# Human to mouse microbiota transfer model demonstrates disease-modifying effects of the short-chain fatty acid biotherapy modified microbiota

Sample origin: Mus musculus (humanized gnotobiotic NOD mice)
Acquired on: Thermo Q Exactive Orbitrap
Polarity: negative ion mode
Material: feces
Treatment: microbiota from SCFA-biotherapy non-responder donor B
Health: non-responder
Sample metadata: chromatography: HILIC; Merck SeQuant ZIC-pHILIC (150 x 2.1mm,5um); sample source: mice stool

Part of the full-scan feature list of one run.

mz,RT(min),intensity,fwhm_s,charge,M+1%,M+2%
297.0613,8.05,6.5e5,33,-,-,-
520.2109,8.05,5.9e5,29,-,-,-
272.1254,8.05,4.8e5,21,-,-,-
517.3159,8.05,4.3e5,10,-,-,-
221.0125,8.05,4.0e5,12,-,-,-
254.0496,8.05,3.6e5,8,-,-,-
271.1304,8.05,3.5e5,5,-,-,-
359.1925,8.05,3.5e5,17,-,-,-
169.0981,8.05,3.4e5,33,-,-,-
263.0226,8.05,3.3e5,14,-,-,-
677.4952,8.05,3.0e5,36,-,-,-
231.0770,8.05,2.9e5,13,-,-,-
117.0191,8.07,3.8e5,19,-,-,-
373.1128,8.07,3.7e5,13,-,-,-
300.1081,8.07,3.2e5,7,-,-,-
366.1183,8.07,3.1e5,14,-,-,-
403.1488,8.07,2.7e5,15,-,-,-
144.0452,8.08,1.7e6,15,-,-,-
201.0880,8.08,1.1e6,46,-,-,-
152.9862,8.08,8.3e5,13,-,-,-
227.2014,8.08,6.6e5,135,-,-,-
379.0975,8.08,4.3e5,11,-,-,-
247.0719,8.08,4.2e5,21,-,-,-
339.0716,8.08,3.5e5,23,-,-,-
212.0327,8.10,2.2e6,15,-,-,-
190.0368,8.10,1.4e6,12,-,-,-
165.9999,8.10,7.9e5,28,-,-,-
476.2244,8.10,6.0e5,37,-,-,-
158.0822,8.10,5.4e5,38,-,-,-
260.0770,8.10,5.2e5,25,-,-,-
216.0596,8.10,4.3e5,24,-,-,-
131.0373,8.10,4.3e5,11,-,-,-
133.9916,8.10,4.1e5,11,-,-,-
278.0682,8.10,3.9e5,10,-,-,-
376.1523,8.10,3.7e5,19,-,-,-
804.4459,8.10,2.9e5,7,-,-,-
184.1090,8.11,1.4e6,12,-,-,-
280.2361,8.11,8.6e5,171,-,-,-
277.2171,8.11,5.6e5,31,-,-,-
301.0923,8.11,5.5e5,44,-,-,-
300.0725,8.11,4.5e5,39,-,-,-
595.1299,8.11,4.0e5,21,-,-,-
394.1138,8.11,3.9e5,30,-,-,-
253.2172,8.11,3.1e5,118,-,-,-
427.1743,8.11,3.0e5,12,-,-,-
164.0352,8.11,2.9e5,21,-,-,-
118.9806,8.11,2.9e5,6,-,-,-
247.0280,8.11,2.6e5,13,-,-,-
111.0198,8.13,2.3e6,13,-,-,-
227.0672,8.13,1.8e6,13,-,-,-
175.0246,8.13,1.7e6,14,-,-,-
210.0882,8.13,1.1e6,18,-,-,-
251.0231,8.13,7.6e5,18,-,-,-
228.0512,8.13,3.3e5,10,-,-,-
366.1664,8.13,3.0e5,16,-,-,-
295.1299,8.14,1.1e6,85,-,-,-
211.0081,8.14,5.4e5,31,-,-,-
326.0880,8.14,5.2e5,24,-,-,-
223.0723,8.14,4.4e5,60,-,-,-
212.0924,8.14,3.0e5,5,-,-,-
311.1240,8.16,2.3e6,27,-,-,-
675.3886,8.16,1.2e6,24,1,45,-
237.1242,8.16,8.9e5,25,-,-,-
245.0124,8.16,7.7e5,12,-,-,-
351.1813,8.16,4.9e5,15,-,-,-
465.2345,8.16,4.6e5,31,-,-,-
311.1046,8.16,4.0e5,19,-,-,-
248.1143,8.16,3.1e5,26,-,-,-
206.0785,8.16,2.9e5,14,-,-,-
274.0762,8.16,2.7e5,14,-,-,-
392.1818,8.16,2.5e5,11,-,-,-
318.1668,8.17,1.9e6,42,1,15,-
247.0610,8.17,4.3e5,15,-,-,-
237.0992,8.17,4.1e5,16,-,-,-
301.1657,8.17,2.6e5,5,-,-,-
381.1914,8.19,8.0e5,32,-,-,-
172.0468,8.19,4.6e5,16,-,-,-
303.0877,8.19,4.1e5,16,-,-,-
220.0283,8.19,4.0e5,36,-,-,-
359.0966,8.19,2.7e5,8,-,-,-
255.0880,8.20,1.8e6,21,-,-,-
115.0399,8.20,1.2e6,28,-,-,-
169.0617,8.20,9.4e5,14,-,-,-
312.1275,8.20,3.9e5,15,-,-,-
168.0301,8.20,3.7e5,28,-,-,-
503.2333,8.20,3.6e5,17,-,-,-
267.0178,8.20,3.4e5,21,-,-,-
728.1502,8.20,2.9e5,8,-,-,-
108.0453,8.20,2.7e5,15,-,-,-
254.1147,8.20,2.6e5,12,-,-,-
280.1184,8.20,2.5e5,5,-,-,-
615.3909,8.22,4.2e5,20,-,-,-
152.0715,8.22,4.0e5,17,-,-,-
162.0558,8.22,3.5e5,24,-,-,-
857.3950,8.22,3.2e5,12,-,-,-
321.1448,8.22,3.1e5,15,-,-,-
275.0923,8.22,3.0e5,13,-,-,-
454.1914,8.22,2.9e5,8,-,-,-
278.1146,8.23,1.1e6,35,-,-,-
209.0818,8.23,4.1e5,17,-,-,-
205.0173,8.23,4.1e5,7,-,-,-
331.0832,8.23,3.9e5,21,-,-,-
176.0750,8.25,4.5e5,14,-,-,-
405.2019,8.25,3.4e5,15,-,-,-
371.0974,8.25,2.5e5,15,-,-,-
211.0279,8.26,2.0e6,15,-,-,-
251.6139,8.26,3.3e5,14,-,-,-
371.2182,8.26,3.2e5,30,-,-,-
265.1447,8.26,3.0e5,14,-,-,-
222.1246,8.28,8.2e5,31,-,-,-
334.1380,8.28,5.9e5,23,-,-,-
260.9588,8.28,5.2e5,16,-,-,-
109.0293,8.28,3.7e5,19,-,-,-
271.1302,8.28,3.4e5,36,-,-,-
163.0068,8.28,3.2e5,10,-,-,-
127.0035,8.28,2.5e5,9,-,-,-
162.0488,8.29,1.7e6,18,-,-,-
145.0141,8.29,1.5e6,15,-,-,-
439.1710,8.29,7.1e5,40,-,-,-
399.0819,8.29,7.0e5,15,-,-,-
258.9608,8.29,5.6e5,14,-,-,-
378.1184,8.29,3.3e5,21,-,-,-
163.0500,8.31,3.7e5,17,-,-,-
152.0352,8.31,3.0e5,25,-,-,-
288.0811,8.31,2.9e5,18,-,-,-
322.0934,8.31,2.8e5,10,-,-,-
333.1341,8.32,2.7e6,19,-,-,-
141.0192,8.32,1.4e6,17,-,-,-
251.1134,8.32,1.0e6,17,-,-,-
520.2502,8.32,4.4e5,22,-,-,-
406.1990,8.32,3.8e5,19,-,-,-
313.0921,8.32,3.5e5,25,-,-,-
421.1602,8.32,3.3e5,6,-,-,-
134.0471,8.32,2.7e5,12,-,-,-
417.0823,8.32,2.6e5,10,-,-,-
160.0614,8.34,1.2e6,35,-,-,-
166.0597,8.34,1.1e6,12,-,-,-
372.2133,8.34,5.7e5,22,-,-,-
371.0615,8.34,3.5e5,28,-,-,-
343.1303,8.34,2.6e5,21,-,-,-
357.1185,8.35,2.0e6,16,-,-,-
186.0411,8.35,4.0e5,24,-,-,-
271.0942,8.35,3.9e5,22,-,-,-
126.0671,8.35,3.7e5,9,-,-,-
449.1298,8.35,3.6e5,17,-,-,-
226.0178,8.35,3.5e5,13,-,-,-
280.1185,8.35,3.4e5,18,-,-,-
329.0869,8.35,2.7e5,48,-,-,-
359.1139,8.37,5.1e5,26,-,-,-
234.0767,8.37,3.2e5,30,-,-,-
218.0949,8.37,2.8e5,19,-,-,-
316.1033,8.37,2.6e5,21,-,-,-
289.0641,8.38,2.1e6,20,-,-,-
202.0717,8.38,1.4e6,73,-,-,-
514.3250,8.38,5.1e5,139,-,-,-
327.1082,8.38,3.6e5,13,-,-,-
265.1194,8.38,3.2e5,15,-,-,-
350.1835,8.38,3.1e5,10,-,-,-
414.1396,8.38,2.6e5,15,-,-,-
351.0181,8.40,4.2e5,27,-,-,-
229.0823,8.40,3.8e5,45,-,-,-
169.0141,8.40,3.5e5,12,-,-,-
224.0668,8.40,3.3e5,18,-,-,-
227.0230,8.40,3.3e5,39,-,-,-
376.1525,8.40,3.2e5,24,-,-,-
201.0403,8.41,1.5e6,62,-,-,-
301.1404,8.41,5.1e5,20,-,-,-
103.0399,8.41,4.4e5,26,-,-,-
580.1376,8.41,4.2e5,19,-,-,-
480.2180,8.41,4.0e5,29,-,-,-
380.1772,8.41,3.4e5,51,-,-,-
427.1742,8.41,3.4e5,16,-,-,-
440.1491,8.43,3.5e5,18,-,-,-
358.1219,8.43,3.4e5,14,-,-,-
349.0234,8.44,2.2e6,18,1,18,-
155.0713,8.44,3.3e5,39,-,-,-
178.0409,8.44,3.3e5,8,-,-,-
293.0667,8.44,2.8e5,33,-,-,-
216.0510,8.46,1.6e6,19,-,-,-
399.1010,8.46,1.4e6,15,1,19,-
281.1257,8.46,8.5e5,16,-,-,-
136.9913,8.46,5.2e5,14,-,-,-
618.3102,8.46,4.3e5,15,-,-,-
303.1088,8.46,3.6e5,42,-,-,-
349.1618,8.47,1.3e6,53,-,-,-
315.1676,8.47,1.1e6,55,1,16,-
258.0982,8.47,1.1e6,31,-,-,-
171.0387,8.47,5.5e5,23,-,-,-
314.1367,8.47,4.1e5,55,-,-,-
237.0767,8.47,2.8e5,14,-,-,-
383.1274,8.47,2.6e5,14,-,-,-
300.1084,8.49,3.6e5,52,-,-,-
719.3556,8.49,3.5e5,16,-,-,-
375.1804,8.49,2.7e5,13,-,-,-
381.1316,8.49,2.6e5,5,-,-,-
568.1381,8.50,1.3e6,21,1,25,-
343.1507,8.50,4.3e5,49,-,-,-
368.1338,8.50,3.9e5,21,-,-,-
399.2718,8.50,3.8e5,22,-,-,-
326.0882,8.50,3.3e5,42,-,-,-
539.1544,8.50,3.1e5,16,-,-,-
429.1987,8.50,3.1e5,40,-,-,-
222.9916,8.50,2.9e5,12,-,-,-
392.1814,8.50,2.6e5,17,-,-,-
197.0125,8.50,2.5e5,12,-,-,-
251.0560,8.52,2.2e6,17,1,12,-
210.0159,8.52,6.8e5,50,-,-,-
378.1655,8.52,3.4e5,66,-,-,-
463.0877,8.52,3.3e5,19,-,-,-
329.1348,8.52,2.8e5,37,-,-,-
370.1136,8.52,2.8e5,13,-,-,-
337.1406,8.52,2.8e5,10,-,-,-
282.0617,8.52,2.6e5,31,-,-,-
124.0402,8.54,2.0e6,55,-,-,-
182.0458,8.54,2.0e6,18,1,10,-
321.0284,8.54,3.4e5,19,-,-,-
184.0250,8.54,3.0e5,8,-,-,-
212.0926,8.54,2.9e5,25,-,-,-
366.1192,8.54,2.8e5,13,-,-,-
450.2064,8.54,2.5e5,19,-,-,-
414.0865,8.54,2.5e5,11,-,-,-
348.1166,8.55,2.0e6,17,-,-,-
385.1129,8.55,6.7e5,28,-,-,-
563.1510,8.55,4.7e5,16,-,-,-
111.0088,8.55,4.7e5,15,-,-,-
173.5548,8.55,4.4e5,20,-,-,-
352.1037,8.55,3.2e5,33,-,-,-
219.1754,8.55,2.8e5,6,-,-,-
190.0729,8.57,1.6e6,18,-,-,-
248.1036,8.57,9.7e5,16,-,-,-
399.0603,8.57,8.2e5,18,-,-,-
333.0285,8.57,5.7e5,18,-,-,-
231.0983,8.57,3.5e5,49,-,-,-
220.0728,8.57,2.9e5,20,-,-,-
246.1428,8.57,2.7e5,44,-,-,-
401.1084,8.58,1.5e6,19,-,-,-
114.0559,8.58,1.4e6,15,-,-,-
308.1257,8.58,5.9e5,22,-,-,-
178.0509,8.58,5.7e5,16,-,-,-
192.0665,8.58,5.5e5,16,-,-,-
287.1257,8.58,5.1e5,31,-,-,-
343.0831,8.58,3.3e5,26,-,-,-
262.1192,8.58,3.2e5,19,-,-,-
291.0720,8.58,3.0e5,27,-,-,-
173.0531,8.60,2.3e6,16,-,-,-
206.9967,8.60,7.4e5,15,-,-,-
236.0925,8.60,4.1e5,56,-,-,-
157.0869,8.60,3.3e5,55,-,-,-
332.1214,8.60,3.3e5,6,-,-,-
304.6141,8.60,2.9e5,5,-,-,-
359.1937,8.60,2.7e5,12,-,-,-
244.1299,8.61,2.7e6,57,-,-,-
133.0582,8.61,7.2e5,78,-,-,-
248.0785,8.61,6.5e5,17,-,-,-
134.0660,8.61,4.8e5,23,-,-,-
375.1304,8.61,4.6e5,20,-,-,-
331.1500,8.61,4.3e5,26,-,-,-
219.0065,8.61,2.9e5,11,-,-,-
274.0935,8.61,2.7e5,14,-,-,-
278.0884,8.61,2.6e5,12,-,-,-
354.1192,8.61,2.5e5,5,-,-,-
356.0923,8.63,6.2e5,18,-,-,-
198.0407,8.63,5.2e5,29,-,-,-
221.0124,8.63,4.8e5,20,-,-,-
402.1117,8.63,3.5e5,16,-,-,-
279.0900,8.63,2.7e5,18,-,-,-
327.1278,8.64,6.1e5,18,-,-,-
317.1143,8.64,4.2e5,25,-,-,-
290.0674,8.64,3.3e5,34,-,-,-
376.0704,8.64,3.1e5,34,-,-,-
163.0399,8.66,2.3e6,14,-,-,-
345.1776,8.66,9.4e5,43,-,-,-
164.0716,8.66,4.6e5,24,-,-,-
132.0665,8.66,3.9e5,13,-,-,-
181.0339,8.66,3.1e5,18,-,-,-
307.1032,8.66,3.1e5,16,-,-,-
350.1458,8.66,3.0e5,26,-,-,-
125.0242,8.67,2.0e6,26,-,-,-
221.0931,8.67,1.2e6,23,-,-,-
128.0352,8.67,1.2e6,25,-,-,-
145.0492,8.67,6.9e5,18,-,-,-
306.1197,8.67,4.2e5,51,-,-,-
219.0877,8.67,4.1e5,30,-,-,-
298.1052,8.67,3.2e5,30,-,-,-
116.0504,8.67,2.9e5,15,-,-,-
209.1183,8.67,2.8e5,41,-,-,-
393.1878,8.69,2.6e6,69,1,20,-
165.0416,8.69,2.5e6,15,-,-,-
269.1395,8.69,2.2e6,20,1,20,-
180.0413,8.69,4.9e5,14,-,-,-
985.4651,8.69,3.7e5,27,-,-,-
117.0192,8.69,3.3e5,29,-,-,-
238.0358,8.69,2.9e5,10,-,-,-
350.0910,8.69,2.6e5,31,-,-,-
139.0399,8.70,1.2e6,40,-,-,-
215.0671,8.70,6.7e5,31,-,-,-
287.0926,8.70,5.2e5,16,-,-,-
337.1403,8.70,3.5e5,68,-,-,-
202.1083,8.72,2.2e6,42,-,-,-
198.0770,8.72,1.5e6,53,-,-,-
218.0669,8.72,1.5e6,14,-,-,-
191.0018,8.72,1.3e6,14,-,-,-
134.0472,8.72,7.8e5,17,-,-,-
171.0774,8.72,4.4e5,26,-,-,-
174.0422,8.72,3.8e5,21,-,-,-
281.0997,8.72,3.7e5,39,-,-,-
351.1557,8.72,3.5e5,43,-,-,-
443.1774,8.72,2.7e5,26,-,-,-
301.0560,8.72,2.6e5,18,-,-,-
182.0821,8.73,3.7e5,20,-,-,-
249.0618,8.73,3.0e5,23,-,-,-
156.0778,8.73,2.9e5,13,-,-,-
162.0771,8.73,2.8e5,12,-,-,-
381.1313,8.73,2.7e5,13,-,-,-
303.1442,8.73,2.6e5,18,-,-,-
177.0226,8.75,2.5e6,21,-,-,-
349.0925,8.75,7.3e5,15,-,-,-
218.0126,8.75,5.3e5,10,-,-,-
288.0812,8.75,3.4e5,24,-,-,-
368.0989,8.75,2.5e5,25,-,-,-
276.1097,8.76,8.6e5,18,-,-,-
298.0927,8.76,7.1e5,18,-,-,-
207.0506,8.76,4.9e5,21,-,-,-
185.0566,8.76,4.1e5,41,-,-,-
367.1252,8.76,4.0e5,22,-,-,-
140.0352,8.76,3.6e5,43,-,-,-
213.1242,8.76,3.6e5,33,-,-,-
179.0824,8.76,3.2e5,29,-,-,-
167.0461,8.76,2.7e5,36,-,-,-
123.9019,8.78,1.2e6,150,-,-,-
272.1137,8.78,4.2e5,20,-,-,-
299.1245,8.78,4.0e5,36,-,-,-
203.0671,8.78,3.1e5,14,-,-,-
445.2300,8.78,2.5e5,17,-,-,-
87.0086,8.79,2.6e6,18,-,-,-
379.1735,8.79,1.4e6,56,-,-,-
175.0246,8.79,1.3e6,17,-,-,-
257.0784,8.79,3.8e5,17,-,-,-
256.0460,8.79,3.3e5,20,-,-,-
371.2659,8.81,5.7e5,27,-,-,-
160.0402,8.81,4.0e5,19,-,-,-
215.1288,8.81,3.4e5,15,-,-,-
296.0769,8.81,3.0e5,10,-,-,-
453.1003,8.81,3.0e5,11,-,-,-
154.0226,8.81,2.9e5,11,-,-,-
177.0677,8.81,2.9e5,20,-,-,-
116.9343,8.81,2.7e5,8,-,-,-
347.1451,8.82,1.1e6,61,-,-,-
162.0559,8.82,1.0e6,16,-,-,-
328.0705,8.82,6.1e5,13,-,-,-
153.0391,8.82,4.6e5,20,-,-,-
547.2726,8.82,3.7e5,21,-,-,-
273.1338,8.82,3.6e5,94,-,-,-
331.1018,8.84,1.0e6,25,-,-,-
266.0667,8.84,3.4e5,84,-,-,-
168.0665,8.85,1.9e6,21,-,-,-
181.0176,8.85,1.1e6,15,-,-,-
372.1893,8.85,7.2e5,15,-,-,-
222.0439,8.85,5.1e5,17,-,-,-
359.1713,8.85,4.8e5,40,-,-,-
205.0352,8.85,3.9e5,44,-,-,-
182.9967,8.85,3.1e5,12,-,-,-
985.9672,8.85,2.8e5,25,-,-,-
530.2376,8.85,2.7e5,17,-,-,-
170.0457,8.85,2.6e5,17,-,-,-
157.0141,8.87,1.7e6,15,-,-,-
202.0290,8.87,8.8e5,15,-,-,-
219.0510,8.87,8.8e5,31,-,-,-
160.0073,8.87,6.9e5,16,-,-,-
223.1088,8.87,5.7e5,21,-,-,-
197.0565,8.87,3.7e5,29,-,-,-
470.1892,8.87,3.1e5,18,-,-,-
117.0556,8.88,5.0e5,75,-,-,-
435.8635,8.88,4.4e5,8,-,-,-
205.0173,8.88,3.7e5,21,-,-,-
329.1141,8.88,2.9e5,7,-,-,-
137.0243,8.88,2.7e5,21,-,-,-
113.0243,8.90,1.7e6,20,-,-,-
270.0974,8.90,1.3e6,29,-,-,-
282.1096,8.90,7.4e5,63,-,-,-
119.0501,8.90,5.4e5,17,-,-,-
430.1824,8.90,3.6e5,67,-,-,-
251.1033,8.90,3.1e5,38,-,-,-
325.1403,8.90,2.9e5,54,-,-,-
161.0592,8.90,2.8e5,7,-,-,-
174.0770,8.91,1.5e6,45,-,-,-
155.0349,8.91,1.2e6,20,-,-,-
255.0985,8.91,1.1e6,15,-,-,-
355.1499,8.91,4.4e5,55,-,-,-
654.2989,8.91,3.7e5,22,-,-,-
455.7302,8.91,3.4e5,16,-,-,-
437.1558,8.91,3.4e5,42,-,-,-
164.0644,8.91,3.1e5,21,-,-,-
358.1138,8.91,2.9e5,27,-,-,-
230.0388,8.91,2.8e5,18,-,-,-
224.9700,8.91,2.6e5,17,-,-,-
281.0661,8.93,7.5e5,19,-,-,-
108.0453,8.93,6.3e5,21,-,-,-
305.1605,8.93,4.8e5,146,-,-,-
121.0657,8.93,4.7e5,13,-,-,-
